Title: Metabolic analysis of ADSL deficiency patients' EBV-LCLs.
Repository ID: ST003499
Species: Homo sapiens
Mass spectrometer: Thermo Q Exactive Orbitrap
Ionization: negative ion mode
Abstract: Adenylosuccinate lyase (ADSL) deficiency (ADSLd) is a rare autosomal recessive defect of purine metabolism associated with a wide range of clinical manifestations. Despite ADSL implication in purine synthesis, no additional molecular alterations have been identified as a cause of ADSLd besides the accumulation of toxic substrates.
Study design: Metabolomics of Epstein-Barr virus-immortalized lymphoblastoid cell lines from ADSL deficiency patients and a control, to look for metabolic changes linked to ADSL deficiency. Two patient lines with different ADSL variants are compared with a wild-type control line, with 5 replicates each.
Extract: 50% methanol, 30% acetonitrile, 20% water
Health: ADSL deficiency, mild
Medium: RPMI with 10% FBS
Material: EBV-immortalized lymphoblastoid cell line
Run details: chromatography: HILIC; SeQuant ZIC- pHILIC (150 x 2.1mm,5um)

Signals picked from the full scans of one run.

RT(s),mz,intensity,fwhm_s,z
503,89.025,1.9e6,18,-
503,114.056,1.7e6,14,-
503,194.906,6.4e5,133,-
506,100.986,1.9e6,23,-
516,89.025,1.7e6,6,-
517,94.981,8.7e6,8,-
517,114.056,1.5e6,10,-
518,166.054,4.0e6,51,-
522,172.958,3.7e6,120,-
522,114.056,1.4e6,16,-
523,195.051,5.7e6,30,1
526,89.025,1.8e6,10,-
526,121.030,1.1e6,178,-
528,100.986,2.0e6,15,-
532,100.986,2.0e6,6,-
541,114.056,1.3e6,11,-
541,292.017,7.8e5,13,-
545,118.051,7.5e6,15,1
546,115.077,1.9e6,5,-
547,89.025,1.7e6,5,-
552,100.986,1.7e6,6,-
552,124.003,6.5e5,19,-
553,125.011,2.2e6,16,-
553,164.000,1.1e6,19,-
553,125.007,7.6e5,18,-
555,124.007,9.4e7,18,1
555,249.022,3.6e6,13,1
559,271.004,2.7e6,20,-
559,297.973,2.1e6,23,-
559,115.077,2.0e6,13,-
559,87.045,1.6e6,19,-
559,114.056,1.3e6,15,-
560,123.902,8.5e5,18,-
565,100.986,2.0e6,14,-
566,166.054,3.6e6,20,-
566,115.077,1.8e6,6,-
567,114.056,1.3e6,11,-
569,94.981,8.8e6,10,-
570,89.025,1.7e6,6,-
570,123.902,8.4e5,9,-
571,130.051,1.9e7,14,1
571,304.017,8.0e5,13,-
572,88.040,6.3e6,9,-
572,128.035,7.6e5,8,1
574,115.077,1.8e6,8,-
574,169.098,1.1e6,221,1
577,154.947,6.7e5,39,-
579,94.981,1.0e7,18,-
579,88.040,8.3e6,14,1
579,170.997,9.7e5,49,-
580,172.958,4.9e6,42,-
581,121.030,1.0e6,59,-
582,87.045,1.5e6,48,-
582,130.062,8.5e5,10,-
584,102.056,1.2e6,88,-
586,154.062,4.5e6,24,1
586,166.054,3.5e6,38,-
588,318.096,9.2e5,14,1
591,94.981,1.0e7,16,-
591,115.077,1.9e6,30,-
594,281.978,8.3e5,13,-
595,108.013,1.9e6,13,1
599,94.981,1.0e7,23,-
603,100.986,2.2e6,43,-
603,194.906,9.3e5,43,-
603,116.929,6.4e5,47,-
604,84.009,9.9e5,120,-
604,127.051,8.4e5,5,-
606,91.022,1.8e6,58,-
608,319.027,1.4e6,21,-
609,166.054,3.0e6,5,-
609,101.061,2.6e6,12,-
610,89.025,1.7e6,6,-
610,114.020,7.1e5,7,-
611,115.077,2.0e6,7,-
611,102.056,1.2e6,15,-
611,481.165,7.7e5,12,1
611,129.092,7.7e5,274,-
613,145.062,1.4e8,14,1
613,146.065,8.1e6,14,1
613,313.113,4.8e6,14,1
613,127.051,4.6e6,14,1
613,167.044,4.2e6,16,1
613,128.035,3.1e6,12,1
613,291.131,2.0e6,11,1
613,91.022,1.9e6,6,-
613,170.028,7.9e5,351,-
615,89.025,1.7e6,24,-
615,146.059,1.0e6,15,-
615,123.902,9.4e5,85,-
615,145.067,7.7e5,11,-
616,101.061,2.6e6,8,-
616,277.115,7.3e5,11,1
618,131.046,2.9e7,14,1
618,113.036,2.5e6,14,1
618,299.098,2.1e6,14,1
618,114.020,1.4e6,7,1
619,114.056,9.4e5,9,-
619,153.028,7.8e5,15,-
620,115.077,2.0e6,11,-
620,285.082,6.4e5,10,1
621,98.025,6.6e5,79,-
623,100.986,2.2e6,33,-
623,127.051,1.3e6,5,-
623,114.056,9.3e5,6,-
625,94.981,1.0e7,36,-
626,88.040,1.5e6,34,-
628,94.981,9.2e6,6,-
628,102.056,1.4e6,16,-
629,194.906,7.5e5,15,-
630,172.958,4.3e6,13,-
630,115.077,1.9e6,13,-
633,104.035,1.3e6,5,-
633,170.997,8.5e5,40,-
634,346.056,3.8e6,14,1
635,161.046,4.6e6,10,1
635,84.009,1.1e6,57,1
635,74.025,9.1e5,5,-
637,114.056,9.2e5,25,-
638,218.067,8.6e6,9,1
638,101.061,2.7e6,21,-
639,306.077,9.1e7,11,1
639,328.059,2.3e6,12,1
639,152.535,1.8e6,12,2
639,74.025,1.0e6,10,-
640,146.039,7.6e5,13,-
640,272.089,6.5e5,12,-
642,146.064,6.6e5,9,-
642,110.985,6.6e5,14,-
644,146.046,1.5e8,12,1
644,128.035,8.6e6,12,1
644,102.056,8.5e6,15,1
644,147.049,8.2e6,12,1
644,168.028,4.0e6,12,1
644,175.025,1.4e6,11,1
645,188.056,6.5e6,11,1
645,662.103,4.3e6,14,1
645,315.081,2.1e6,11,1
645,540.054,1.6e6,12,1
647,101.061,2.6e6,23,-
647,115.077,1.9e6,58,-
647,231.062,8.5e5,9,-
647,337.063,6.6e5,11,1
649,204.051,1.0e6,9,1
650,100.986,2.2e6,14,-
650,121.041,9.5e5,44,1
652,89.024,1.5e6,13,-
653,214.049,2.3e6,10,1
655,172.958,4.3e6,9,-
657,194.906,1.0e6,13,-
658,94.981,1.1e7,21,-
659,121.030,1.1e6,93,-
660,87.045,1.4e6,11,-
663,154.012,1.7e6,11,1
663,89.025,1.5e6,9,-
663,165.019,1.2e6,128,-
663,287.050,1.1e6,9,1
663,103.999,7.3e5,192,-
664,132.030,7.1e7,13,1
664,174.041,1.9e7,9,1
664,88.040,2.3e6,16,1
664,115.004,9.4e5,14,-
664,130.051,8.0e5,11,1
664,114.020,7.3e5,14,-
665,122.985,7.7e5,5,-
665,123.902,7.7e5,9,-
667,96.970,7.4e6,8,-
669,244.059,1.2e7,14,1
669,182.059,5.7e6,14,1
669,101.061,2.5e6,40,-
669,87.045,1.5e6,29,-
669,152.012,8.2e5,14,-
669,123.902,7.7e5,57,-
669,228.064,7.3e5,14,-
670,78.959,6.6e5,14,-
673,169.098,1.5e6,19,1
673,145.062,6.7e5,15,1
675,95.980,6.5e5,9,-
678,112.041,7.9e5,15,1
679,100.986,2.4e6,26,-
679,341.109,2.1e6,10,1
682,94.981,1.2e7,32,-
682,166.015,3.0e6,9,1
682,122.025,1.3e6,10,1
684,172.958,5.2e6,25,-
684,154.947,7.2e5,24,-
689,117.019,8.2e6,10,1
692,100.986,2.6e6,20,-
692,102.056,1.1e6,11,-
693,323.029,6.8e5,13,1
694,147.030,7.8e6,10,1
694,143.108,1.1e6,15,-
694,129.019,8.8e5,8,1
698,115.077,1.8e6,18,-
699,179.056,4.1e7,13,1
699,359.120,2.6e6,10,1
699,161.046,1.3e6,14,1
701,145.014,6.3e6,10,1
701,101.024,2.3e6,10,1
701,215.033,9.1e5,14,1
701,242.052,8.5e5,14,-
703,606.075,1.5e7,10,1
703,302.534,2.2e6,9,2
703,628.057,1.5e6,9,1
703,170.997,7.2e5,51,-
708,101.061,2.3e6,18,-
708,90.971,1.2e6,68,-
710,89.025,1.3e6,9,-
711,102.056,9.3e5,5,-
713,94.981,1.1e7,24,1
715,89.025,1.4e6,10,-
715,116.929,9.6e5,19,-
715,347.040,6.5e5,10,1
717,232.925,6.4e5,16,-
718,100.986,2.6e6,23,-
718,333.060,1.9e6,9,1
718,115.077,1.7e6,9,-
718,194.906,1.7e6,19,-
725,101.061,2.6e6,11,-
725,90.971,1.1e6,40,-
726,426.023,5.4e6,21,1
726,132.999,8.3e5,5,-
726,133.029,6.7e5,8,-
727,96.970,4.8e7,5,-
727,89.024,1.8e6,9,-
729,133.014,1.7e8,13,1
729,115.004,1.3e7,11,1
729,100.986,2.2e6,9,-
729,115.077,1.8e6,10,-
730,230.991,1.6e6,14,1
732,96.960,2.3e6,13,-
732,89.025,1.7e6,19,-
732,118.952,9.8e5,14,-
734,314.906,1.1e6,38,-
735,78.959,6.0e6,11,-
735,100.986,2.0e6,5,-
736,96.970,8.5e7,21,1
736,84.009,1.3e6,92,-
736,390.901,1.2e6,25,-
736,334.880,6.7e5,35,-
737,194.946,2.8e7,29,1
737,176.936,1.1e7,28,-
737,292.924,7.9e6,29,1
737,174.947,4.1e6,43,-
737,412.883,1.0e6,39,-
737,152.986,6.4e5,10,-
739,216.928,2.1e6,35,-
739,136.962,8.0e5,39,-
740,78.959,6.2e6,16,-
740,93.035,3.5e6,8,-
740,254.914,1.8e6,34,-
742,196.895,9.3e6,42,-
742,100.986,2.1e6,14,-
742,197.895,1.1e6,42,1
744,266.968,8.8e5,11,-
745,168.991,2.7e6,11,1
745,87.045,1.5e6,61,-
747,96.970,6.4e7,9,-
747,89.025,1.2e6,8,-
750,91.022,1.8e6,21,-
751,565.049,4.3e6,10,1
751,115.077,1.8e6,35,-
752,194.937,1.3e6,34,-
752,143.108,1.1e6,16,-
754,93.035,3.6e6,123,-
756,96.960,3.5e6,18,-
757,101.061,2.4e6,59,-
760,96.970,5.1e7,21,-
763,87.045,1.3e6,26,-
763,84.009,1.2e6,82,-
764,89.025,1.3e6,16,-
765,168.981,4.3e6,11,1
765,91.022,1.9e6,326,-
769,259.023,7.7e5,9,-
770,200.986,2.3e6,63,1
771,402.995,1.5e6,16,1
774,115.077,1.7e6,19,-
774,184.986,1.2e6,10,-
778,90.971,1.3e6,18,-
778,102.056,7.5e5,83,-
784,89.025,1.3e6,11,1
785,96.970,1.7e7,39,-
785,138.971,7.1e5,11,-
786,505.989,4.5e6,23,1
789,191.020,3.2e6,43,1
791,87.045,1.4e6,32,-
794,111.009,7.7e5,6,-
795,96.960,2.4e6,11,-
797,173.009,1.0e7,10,1
797,129.019,3.8e6,10,1
797,90.971,1.5e6,13,-
797,89.025,1.1e6,8,-
797,85.030,8.7e5,11,-
798,115.077,1.8e6,29,-
798,143.108,9.9e5,8,-
798,111.009,9.6e5,6,1
807,78.959,9.0e5,31,-
808,143.108,1.0e6,70,-
809,116.929,6.9e5,8,-
811,100.986,2.6e6,64,-
819,194.906,6.7e6,5,-
819,94.981,6.4e6,10,1
819,116.929,5.8e6,5,-
819,134.895,2.2e6,5,-
819,195.906,1.0e6,5,1
819,272.884,7.8e5,6,-
819,117.929,7.4e5,5,-
822,133.014,1.0e6,9,-
827,96.970,7.1e6,9,-
827,115.077,1.6e6,29,-
827,89.025,1.2e6,27,-
827,482.962,8.1e5,27,1
832,101.061,2.3e6,110,-
832,133.014,8.1e5,19,-
836,90.971,1.7e6,40,-
841,84.009,1.0e6,10,-
844,115.077,1.6e6,32,-
848,87.045,1.3e6,73,-
850,90.971,1.7e6,14,-
851,84.009,1.1e6,45,-
858,89.025,1.1e6,22,-
869,90.971,1.8e6,20,-
872,96.970,4.4e6,9,-
876,115.077,1.6e6,29,-
881,94.981,6.2e6,43,-
881,96.970,4.2e6,42,-
888,172.958,1.5e6,217,-
888,143.108,9.8e5,24,-
890,90.971,1.9e6,20,-
891,320.063,1.7e6,10,1
898,89.025,1.1e6,24,-
901,87.045,1.3e6,24,-
905,90.971,1.9e6,19,-
907,84.009,9.9e5,137,-
909,115.077,1.6e6,29,-
910,100.986,2.8e6,103,-
910,89.025,1.1e6,8,-
912,87.045,1.3e6,60,-
915,90.971,1.9e6,5,-
918,89.025,1.0e6,37,-
923,94.981,6.0e6,18,-
928,101.061,2.2e6,42,-
933,143.108,9.5e5,33,-
934,94.981,5.6e6,6,-
935,115.077,1.6e6,126,-
945,90.971,2.2e6,30,-
949,173.104,4.6e6,14,1
949,90.971,2.1e6,5,-
961,89.025,1.0e6,10,-
964,144.975,6.9e5,323,-
971,101.061,2.1e6,10,-
975,143.108,9.5e5,42,-
984,90.971,2.3e6,36,-
989,89.025,1.0e6,28,-
991,101.061,2.1e6,39,-
992,90.971,2.3e6,14,-
1004,89.025,1.0e6,17,-
1005,143.108,9.4e5,42,-
1008,90.971,2.3e6,13,-
1016,90.971,2.4e6,8,-
1020,89.025,9.7e5,5,-
1020,144.975,8.6e5,55,-
1023,94.981,5.4e6,8,-
1023,100.986,3.7e6,105,-
1023,96.970,2.0e6,38,-
1033,89.025,1.0e6,14,-
1034,100.986,4.1e6,11,-
1034,94.993,6.9e5,5,-
1038,87.045,1.3e6,107,-
1038,89.025,1.1e6,5,-
1043,138.020,7.4e5,122,-
1045,101.061,2.1e6,36,-
1046,100.986,4.5e6,11,-
1053,100.986,5.1e6,9,-
1053,162.960,7.7e5,66,-
1053,94.993,7.3e5,19,-
1058,115.077,1.6e6,19,-
1061,96.970,1.8e6,28,-
1066,101.061,2.0e6,10,-
1066,89.025,1.0e6,16,-
1066,94.993,7.8e5,29,-
1071,100.986,1.9e7,15,-
1074,156.943,1.1e6,43,-
1075,101.061,2.1e6,9,-
1076,87.045,1.3e6,6,-
1076,89.025,1.1e6,44,-
1078,156.943,1.3e6,28,-
1079,143.108,9.6e5,99,-
1079,84.009,9.1e5,99,-
1085,171.960,6.6e5,15,-
1085,168.973,6.4e5,16,-
1086,202.953,1.3e6,15,-
1086,190.955,1.2e6,16,-
1086,546.826,8.8e5,11,1
1088,162.960,4.8e7,15,1
1088,268.925,6.1e6,14,1
1088,272.922,4.1e6,15,1
1088,506.833,2.3e6,13,1
1088,347.886,2.1e6,11,-
1088,96.988,1.9e6,11,-
